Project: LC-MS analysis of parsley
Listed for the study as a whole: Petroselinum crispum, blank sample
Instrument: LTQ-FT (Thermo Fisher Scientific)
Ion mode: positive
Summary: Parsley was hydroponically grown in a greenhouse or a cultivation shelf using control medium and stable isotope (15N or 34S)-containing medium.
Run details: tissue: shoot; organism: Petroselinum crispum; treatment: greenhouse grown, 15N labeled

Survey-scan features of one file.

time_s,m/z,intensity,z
2600,393.118,2.8e4,-
2600,780.293,2.6e4,-
2600,1128.414,2.1e4,1
2602,861.434,5.0e4,1
2602,395.191,3.7e4,-
2602,406.244,2.5e4,-
2604,643.318,6.7e4,1
2604,660.344,2.7e4,-
2606,307.102,4.9e4,-
2606,412.218,2.9e4,-
2606,979.274,2.8e4,1
2606,551.140,2.4e4,-
2607,541.208,1.0e5,1
2607,548.310,9.7e4,1
2607,650.073,4.0e4,-
2607,581.647,4.0e4,-
2607,526.256,3.8e4,-
2607,480.495,3.2e4,-
2607,657.271,3.0e4,1
2607,613.959,2.9e4,-
2607,863.362,2.8e4,1
2607,736.746,2.7e4,-
2607,442.055,2.1e4,-
2609,616.261,6.4e4,1
2609,697.243,5.8e4,1
2609,467.231,5.1e4,1
2609,525.234,4.3e4,-
2609,309.173,3.5e4,-
2609,464.177,2.6e4,-
2611,540.245,7.8e4,1
2611,444.281,6.2e4,1
2611,581.624,4.1e4,-
2611,650.048,3.5e4,-
2611,613.933,3.2e4,-
2611,480.474,2.7e4,-
2611,441.233,2.6e4,-
2611,690.678,2.5e4,-
2611,1381.315,2.4e4,-
2611,736.721,2.4e4,-
2611,183.086,2.3e4,-
